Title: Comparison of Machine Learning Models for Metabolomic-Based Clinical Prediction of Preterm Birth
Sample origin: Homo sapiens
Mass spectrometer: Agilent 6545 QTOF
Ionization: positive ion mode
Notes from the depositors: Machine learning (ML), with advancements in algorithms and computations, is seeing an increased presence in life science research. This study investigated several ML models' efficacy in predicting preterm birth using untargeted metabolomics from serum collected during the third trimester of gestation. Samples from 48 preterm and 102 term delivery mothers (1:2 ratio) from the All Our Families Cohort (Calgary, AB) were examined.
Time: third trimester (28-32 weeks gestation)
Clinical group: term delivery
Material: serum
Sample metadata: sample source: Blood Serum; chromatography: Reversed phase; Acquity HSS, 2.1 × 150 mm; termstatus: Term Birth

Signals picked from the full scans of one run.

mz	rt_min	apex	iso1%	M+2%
149.570	7.26	9.5e3	-	-
303.110	7.26	8.8e3	11	-
345.224	7.27	9.5e3	17	-
389.249	7.31	1.1e4	-	-
433.275	7.32	6.2e3	17	-
274.274	7.34	3.5e4	13	1
351.177	7.35	2.7e4	13	-
207.136	7.35	1.5e4	11	-
261.110	7.36	4.7e5	10	1
239.127	7.36	5.9e3	-	-
395.203	7.37	1.5e5	16	2
227.126	7.39	8.4e4	8	1
149.570	7.42	2.8e4	-	-
246.118	7.43	8.3e3	22	-
320.101	7.43	8.2e3	-	-
347.208	7.44	2.3e5	33	-
238.133	7.44	1.8e5	21	-
521.263	7.44	6.7e4	16	3
241.141	7.44	6.5e4	9	1
303.111	7.44	4.6e4	9	-
490.221	7.44	2.6e4	19	3
219.159	7.44	1.1e4	9	-
538.252	7.44	1.1e4	18	4
127.112	7.44	8.6e3	-	-
201.148	7.44	2.7e4	10	1
131.001	7.45	8.8e3	-	-
207.135	7.47	8.8e3	13	-
237.145	7.50	1.1e4	-	-
283.151	7.52	1.3e5	10	1
337.161	7.55	6.6e3	16	-
184.169	7.56	6.2e3	11	-
407.203	7.56	1.5e4	17	-
158.153	7.60	7.5e3	9	-
214.120	7.60	5.9e4	9	1
192.138	7.61	7.9e4	9	-
207.135	7.63	6.1e3	-	-
244.263	7.64	6.0e3	16	-
421.182	7.65	9.7e3	16	-
307.150	7.69	9.5e3	16	-
315.215	7.69	5.9e3	19	-
355.209	7.69	1.3e5	13	1
343.294	7.70	1.3e4	14	-
228.195	7.72	6.6e3	14	-
250.177	7.72	6.8e4	8	-
311.182	7.75	6.8e4	11	2
451.228	7.76	6.6e3	20	-
351.176	7.76	9.0e3	15	-
230.247	7.81	2.2e4	11	-
228.268	7.84	7.7e3	-	-
158.154	7.85	3.5e4	7	-
403.265	7.90	1.3e4	-	-
359.239	7.90	8.5e3	-	-
491.314	7.90	8.1e3	18	-
447.290	7.91	1.1e4	17	4
207.136	7.91	1.3e4	10	-
302.268	7.92	8.6e3	15	-
149.514	7.96	2.2e4	-	-
170.027	7.96	1.4e4	20	-
241.029	7.96	1.2e4	10	5
303.156	7.98	1.4e4	13	-
407.204	7.98	1.6e5	16	2
225.196	7.99	9.8e3	11	-
271.187	8.01	3.2e4	11	2
297.166	8.07	2.0e4	12	2
221.150	8.12	6.9e3	13	-
407.203	8.12	7.7e4	15	2
255.156	8.14	2.9e4	10	-
369.223	8.17	6.3e3	18	-
299.182	8.19	1.4e4	12	2
309.130	8.24	6.5e3	16	-
220.133	8.25	6.1e4	8	-
174.127	8.25	2.1e4	10	-
343.208	8.25	7.8e3	16	-
409.162	8.27	7.3e4	16	2
325.198	8.30	7.1e4	12	1
285.205	8.30	7.1e3	17	-
303.216	8.30	6.6e3	15	-
172.170	8.34	1.9e4	8	-
198.185	8.34	6.2e3	12	-
311.146	8.38	1.8e4	12	3
391.209	8.39	1.1e5	14	2
367.171	8.41	1.1e4	14	3
450.320	8.41	8.4e3	28	-
472.302	8.41	7.7e3	25	-
245.079	8.42	2.4e5	9	1
149.023	8.42	5.6e4	5	-
177.054	8.42	1.8e4	8	-
223.096	8.42	1.2e4	11	-
151.539	8.42	7.4e3	15	-
549.359	8.43	8.0e3	24	-
505.333	8.46	1.0e4	-	-
461.307	8.51	1.3e4	-	-
363.176	8.53	8.8e3	15	-
409.218	8.54	1.6e4	14	-
222.149	8.55	7.0e4	10	1
306.203	8.55	6.6e3	15	-
221.151	8.57	6.5e3	-	-
437.192	8.60	2.0e4	18	3
417.281	8.60	1.7e4	16	-
323.145	8.61	6.5e3	17	-
395.202	8.61	6.2e3	20	4
333.166	8.62	1.6e4	14	-
373.255	8.67	7.0e3	18	-
277.176	8.69	1.4e4	13	-
311.183	8.70	4.7e5	14	1
289.200	8.70	3.1e4	12	1
343.247	8.71	1.2e4	17	3
383.240	8.72	3.4e5	16	2
361.257	8.72	1.2e4	17	3
329.228	8.80	5.9e3	17	-
391.209	8.81	2.5e5	17	2
437.192	8.85	2.1e4	-	-
409.174	8.86	7.4e4	13	1
387.192	8.86	8.0e3	16	4
194.118	8.86	3.1e4	9	-
651.427	8.88	7.8e3	29	6
325.161	8.91	8.6e3	12	-
607.401	8.93	1.1e4	-	-
323.146	8.95	1.9e4	14	-
497.271	8.95	9.4e3	21	5
241.177	8.95	6.6e3	11	-
425.213	8.96	2.7e4	14	2
415.211	8.99	4.6e4	19	2
432.237	8.99	3.4e4	20	3
437.193	9.00	4.1e5	23	2
490.289	9.00	1.2e4	18	4
468.307	9.01	3.4e4	17	2
453.166	9.01	1.5e4	19	8
253.631	9.01	6.9e3	22	-
563.375	9.03	1.3e4	24	-
391.208	9.04	5.5e4	15	-
176.143	9.06	6.2e3	13	-
270.148	9.08	1.4e4	15	-
236.164	9.12	4.0e4	10	-
519.349	9.12	1.7e4	19	4
323.146	9.14	1.3e4	13	-
518.323	9.15	1.5e4	-	-
494.322	9.15	5.9e3	23	-
411.198	9.17	1.0e4	17	-
432.268	9.18	6.1e3	14	-
542.323	9.20	1.2e4	20	4
517.171	9.20	2.0e4	16	2
475.323	9.20	1.6e4	18	-
467.260	9.22	5.2e4	16	2
337.234	9.22	3.6e4	12	2
445.278	9.23	7.2e3	20	5
410.255	9.23	6.8e3	-	-
306.263	9.26	6.3e3	14	-
439.228	9.27	6.6e3	19	7
249.182	9.28	5.3e4	10	1
315.156	9.29	1.6e4	13	-
335.183	9.30	1.7e5	13	1
325.197	9.31	8.7e3	-	-
266.639	9.33	1.1e4	25	-
494.323	9.33	7.2e4	18	2
516.305	9.33	2.6e4	18	-
423.197	9.33	6.2e3	18	-
431.297	9.34	1.2e4	19	-
709.469	9.37	1.1e4	30	6
437.192	9.39	3.4e4	17	2
253.140	9.39	1.2e4	11	-
527.328	9.39	6.0e3	17	-
502.837	9.44	6.2e3	46	-
665.443	9.46	1.5e4	25	-
303.156	9.46	1.4e4	11	3
505.315	9.47	8.4e3	45	-
483.303	9.49	9.9e3	45	-
480.824	9.51	6.6e3	17	-
520.339	9.52	9.7e4	21	3
542.321	9.52	5.1e4	19	-
279.646	9.53	1.2e4	28	-
482.323	9.55	6.1e3	-	-
621.417	9.56	1.6e4	26	5
566.320	9.56	8.9e3	26	-
544.338	9.57	2.1e4	22	4
461.289	9.60	1.1e4	12	-
458.811	9.60	7.4e3	15	-
526.304	9.64	2.0e4	14	3
478.291	9.64	1.6e4	18	4
453.245	9.65	1.7e4	18	3
577.391	9.65	1.6e4	27	-
439.276	9.65	1.0e4	40	-
436.798	9.66	6.9e3	13	-
502.291	9.66	7.1e3	22	-
525.303	9.67	8.3e4	-	-
590.320	9.69	2.9e4	23	4
610.307	9.69	8.2e3	23	4
542.322	9.70	5.4e5	28	-
279.647	9.70	4.3e4	25	-
568.338	9.70	3.5e4	23	4
801.986	9.70	6.3e3	80	-
520.340	9.70	6.9e5	28	4
539.312	9.70	1.3e4	51	-
104.106	9.72	7.8e3	6	-
544.339	9.73	1.8e5	23	3
566.321	9.73	1.3e5	24	-
291.646	9.73	1.0e4	30	-
299.218	9.75	8.8e3	14	-
453.244	9.76	1.4e4	17	3
387.270	9.77	6.5e3	19	-
417.263	9.77	9.2e3	42	-
343.244	9.77	8.4e3	16	-
241.177	9.78	2.9e4	9	1
533.364	9.80	1.4e4	-	-
553.872	9.80	6.3e3	20	-
556.349	9.81	7.9e3	-	-
411.270	9.81	6.2e3	21	-
273.109	9.82	6.0e3	13	-
531.859	9.83	8.1e3	18	-
534.337	9.83	1.0e4	50	-
395.250	9.83	7.4e3	38	-
767.511	9.85	8.5e3	34	-
496.339	9.88	6.5e4	19	2
518.321	9.88	2.4e4	18	-
267.646	9.89	9.4e3	26	-
512.323	9.91	1.2e4	-	-
509.846	9.91	9.9e3	-	-
512.825	9.93	6.0e3	36	-
723.485	9.94	1.4e4	28	6
489.338	9.96	9.4e3	-	-
276.158	9.97	6.1e3	17	-
291.195	9.98	1.8e4	16	-
325.200	9.98	1.3e4	14	-
347.182	9.98	5.7e4	13	2
487.832	9.99	1.1e4	14	-
490.310	10.01	1.4e4	46	-
454.291	10.03	1.3e4	20	3
607.383	10.04	6.7e3	64	-
679.459	10.05	1.5e4	28	5
468.297	10.05	1.3e4	44	-
465.819	10.05	9.0e3	46	-
539.317	10.07	7.6e3	-	-
586.308	10.09	7.9e3	21	4
496.340	10.10	5.4e5	25	3
518.322	10.10	4.3e5	24	3
267.647	10.10	4.0e4	21	-
991.671	10.10	1.5e4	41	9
515.312	10.10	1.0e4	51	-
765.987	10.10	7.1e3	85	-
104.106	10.11	7.7e3	6	-
546.355	10.12	4.8e4	21	3
568.336	10.13	4.3e4	21	3
289.153	10.16	2.7e4	9	1
309.181	10.16	6.9e3	18	4
585.370	10.17	7.8e3	57	-
582.892	10.19	7.3e3	20	-
635.432	10.20	1.3e4	-	-
446.284	10.22	1.3e4	45	-
522.354	10.22	1.3e4	22	4
443.806	10.22	8.8e3	49	-
560.879	10.23	9.1e3	55	-
343.224	10.24	4.4e4	14	2
563.859	10.24	5.9e3	-	-
563.357	10.25	1.1e4	-	-
421.793	10.29	6.4e3	43	-
424.271	10.31	1.1e4	41	-
541.344	10.33	1.2e4	51	-
538.866	10.33	1.1e4	55	-
591.406	10.35	8.2e3	-	-
519.331	10.39	1.2e4	-	-
553.335	10.41	2.6e5	27	3
548.378	10.41	2.6e4	22	4
531.351	10.41	1.2e4	24	27
522.355	10.42	1.3e5	22	3
516.853	10.42	1.0e4	17	-
544.337	10.42	6.3e4	20	3
280.654	10.42	1.3e4	28	-
781.527	10.42	7.3e3	34	7
519.832	10.42	6.4e3	-	-
269.208	10.44	4.1e4	9	-
445.312	10.44	1.2e4	17	4
313.234	10.45	3.6e4	12	2
401.286	10.45	2.2e4	18	2
357.260	10.46	3.3e4	14	2
481.277	10.50	1.2e5	19	2
476.320	10.50	1.7e4	20	3
299.161	10.50	5.2e4	13	1
294.206	10.50	1.5e4	15	-
221.117	10.50	9.2e3	11	-
322.236	10.50	8.9e3	19	-
459.293	10.50	6.0e3	23	-
497.318	10.52	1.3e4	-	-
614.391	10.53	6.8e3	64	-
494.840	10.54	1.1e4	49	-
497.819	10.54	6.3e3	9	-
611.913	10.55	6.5e3	-	-
737.500	10.56	8.7e3	31	7
589.900	10.61	8.0e3	57	-
592.378	10.62	8.6e3	22	-
475.305	10.63	1.2e4	47	-
472.827	10.65	9.8e3	-	-
421.232	10.66	4.6e4	13	2
399.250	10.66	1.3e4	15	4
567.887	10.71	8.4e3	57	-
693.474	10.72	7.3e3	29	7
570.365	10.73	9.6e3	19	-
453.292	10.76	1.0e4	43	-
450.814	10.76	7.8e3	45	-
545.874	10.84	8.4e3	19	-
548.352	10.84	9.6e3	55	-
431.278	10.88	6.4e3	44	-
291.229	10.91	1.0e4	14	-
495.292	10.92	1.0e4	21	-
301.141	10.94	1.6e5	13	1
279.158	10.95	1.1e4	16	-
149.023	10.96	1.3e4	7	-
523.861	10.96	8.4e3	48	-
526.339	10.96	8.7e3	52	-
504.326	11.07	8.0e3	-	-
501.848	11.07	7.3e3	50	-
349.176	11.07	6.4e3	18	-
482.313	11.21	6.2e3	49	-
609.338	11.31	5.9e3	30	7
309.202	11.78	7.6e3	15	-
437.287	12.05	5.4e4	16	2
459.268	12.05	9.2e3	24	-
367.187	12.05	7.2e3	17	39
507.291	12.10	6.7e3	25	6
144.982	12.15	1.8e4	-	-
146.980	12.15	7.7e3	6	-
494.564	12.19	1.0e4	-	-
385.166	12.21	8.4e3	18	33
90.507	12.26	1.1e4	-	-
361.166	12.37	2.7e4	14	31
98.961	12.42	8.6e3	-	-
522.596	12.46	2.8e4	28	4
143.959	12.46	8.0e3	5	-
184.985	12.46	1.8e4	-	-
337.166	12.50	3.5e4	13	30
550.628	12.77	3.9e4	-	-
551.631	12.79	1.3e4	-	-
561.411	12.98	8.2e3	25	-
563.427	12.99	5.7e4	25	3
585.409	12.99	1.5e4	24	5
226.951	12.99	6.4e3	-	-
395.219	13.03	8.2e3	19	-
380.208	13.14	9.3e3	19	34
563.427	13.15	1.3e4	24	4
146.980	13.77	8.4e3	-	-
144.982	14.21	2.2e4	-	-
186.981	14.72	2.0e4	8	-
98.961	14.73	3.1e4	-	-
145.954	14.73	1.0e4	-	-
99.969	14.74	1.3e4	-	-
184.985	14.74	6.7e4	4	-
69.994	14.74	1.7e4	-	-
91.504	14.74	9.7e3	-	-
100.956	14.74	9.6e3	-	-
140.995	14.74	8.7e3	6	41
284.910	14.74	6.9e3	-	-
243.884	14.75	1.0e4	-	-
143.959	14.75	3.0e4	-	-
90.507	14.75	2.8e4	-	-
201.975	14.76	8.3e3	-	-
139.988	14.77	8.5e3	-	-
121.051	15.11	8.8e4	-	-
121.051	15.61	1.1e5	4	-
121.051	16.29	1.1e5	-	-
121.051	18.04	1.2e5	-	-
121.051	18.13	1.1e5	-	-
